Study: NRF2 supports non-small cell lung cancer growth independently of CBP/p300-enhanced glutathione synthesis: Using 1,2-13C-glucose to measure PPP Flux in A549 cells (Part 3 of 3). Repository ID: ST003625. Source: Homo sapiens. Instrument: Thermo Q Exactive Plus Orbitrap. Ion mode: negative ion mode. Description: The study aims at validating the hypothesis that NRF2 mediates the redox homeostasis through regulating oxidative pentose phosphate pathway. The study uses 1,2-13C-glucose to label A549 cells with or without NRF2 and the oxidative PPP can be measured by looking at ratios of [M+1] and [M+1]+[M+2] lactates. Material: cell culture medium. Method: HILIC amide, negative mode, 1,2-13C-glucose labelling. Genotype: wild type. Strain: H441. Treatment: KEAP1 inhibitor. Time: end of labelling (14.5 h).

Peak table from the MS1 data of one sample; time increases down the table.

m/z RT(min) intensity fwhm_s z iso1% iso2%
190.036 2.18 6.9e5 3 1 9 -
178.050 2.18 3.4e5 4 1 15 13
119.975 2.18 2.5e5 4 - - -
293.176 2.18 2.5e5 3 - - -
259.050 2.18 1.5e5 2 - - -
277.033 2.18 1.4e5 4 - - -
357.240 2.18 1.4e5 2 - - -
144.040 2.18 1.2e5 2 - - -
393.216 2.18 9.1e4 1 - - -
127.947 2.18 8.9e4 5 - - -
309.171 2.18 7.4e4 11 - - -
195.905 2.18 6.5e5 5 1 8 -
217.011 2.18 1.7e5 4 - - -
187.046 2.18 1.6e5 3 - - -
257.819 2.18 1.2e5 2 - - -
119.016 2.19 8.4e5 4 - - -
191.049 2.19 1.4e5 2 - - -
214.027 2.19 8.7e4 2 - - -
213.879 2.19 1.4e5 2 - - -
255.822 2.19 1.2e5 2 - - -
316.890 2.19 1.0e5 12 - - -
225.926 2.20 1.0e5 3 - - -
82.040 2.20 1.0e5 27 - - -
127.050 2.20 9.8e4 33 - - -
249.100 2.20 4.7e5 4 - - -
119.016 2.21 9.2e5 2 - - -
135.970 2.22 9.2e5 1 - - -
346.260 2.22 1.1e5 6 - - -
351.221 2.22 9.1e4 8 - - -
285.271 2.22 8.6e4 4 - - -
287.984 2.22 8.5e4 4 - - -
117.927 2.22 5.0e5 21 1 9 -
196.853 2.22 9.9e4 4 - - -
130.991 2.22 1.5e6 2 - - -
253.074 2.22 8.5e4 13 - - -
288.909 2.23 1.4e5 9 - - -
248.846 2.24 4.6e5 4 - - -
243.160 2.24 1.5e5 6 - - -
60.001 2.24 1.3e5 3 - - -
262.989 2.24 7.6e4 12 - - -
194.855 2.24 8.9e4 5 - - -
251.059 2.24 8.5e4 20 - - -
337.906 2.25 4.8e5 41 - - -
248.948 2.25 8.9e4 12 - - -
257.239 2.25 8.2e4 15 - - -
392.846 2.25 9.5e4 8 - - -
158.988 2.25 9.0e4 12 - - -
137.023 2.26 7.4e4 9 - - -
119.016 2.26 1.0e6 4 - - -
248.998 2.26 7.8e4 14 - - -
249.100 2.27 4.6e5 4 - - -
381.881 2.27 2.2e5 26 - - -
62.003 2.28 1.2e5 4 - - -
294.982 2.28 1.0e5 16 - - -
337.236 2.28 8.2e4 8 - - -
135.970 2.29 9.0e5 4 - - -
339.904 2.29 2.1e5 32 - - -
125.899 2.29 9.8e4 1 - - -
130.991 2.29 1.2e6 5 - - -
98.023 2.30 1.5e6 6 - - -
146.907 2.30 1.5e5 3 - - -
390.847 2.30 8.6e4 11 - - -
248.846 2.31 4.4e5 4 - - -
144.066 2.31 9.5e4 6 - - -
240.036 2.31 8.7e4 12 - - -
383.881 2.31 2.3e5 12 - - -
142.974 2.31 1.2e5 11 - - -
119.016 2.32 1.0e6 4 - - -
116.933 2.32 2.3e5 17 - - -
223.019 2.33 1.2e5 15 - - -
125.899 2.33 1.1e5 3 - - -
100.030 2.34 1.1e5 18 - - -
112.984 2.35 6.0e5 29 - - -
112.050 2.35 4.4e5 5 - - -
249.100 2.35 4.2e5 7 - - -
135.970 2.36 8.5e5 3 - - -
125.899 2.36 1.2e5 4 - - -
248.843 2.37 3.2e5 2 - - -
60.001 2.37 1.3e5 2 - - -
127.000 2.38 9.3e5 5 - - -
216.981 2.38 2.4e5 3 - - -
115.039 2.38 4.8e5 32 1 7 -
248.849 2.38 2.9e5 2 - - -
60.001 2.38 9.9e4 2 - - -
115.075 2.40 3.3e5 56 - - -
125.899 2.41 8.9e4 2 - - -
249.109 2.41 1.2e5 3 - - -
143.063 2.41 1.0e5 5 - - -
222.090 2.41 9.6e4 4 - - -
135.970 2.42 8.0e5 2 - - -
146.907 2.43 1.4e5 4 - - -
125.898 2.43 8.2e4 5 - - -
162.939 2.43 7.2e4 14 - - -
248.846 2.43 3.6e5 5 - - -
116.971 2.44 1.1e5 2 - - -
167.836 2.44 6.2e5 1 - - -
136.891 2.44 6.1e5 1 - - -
169.833 2.44 5.7e5 1 - - -
171.831 2.44 2.6e5 1 - - -
209.948 2.44 1.9e5 1 - - -
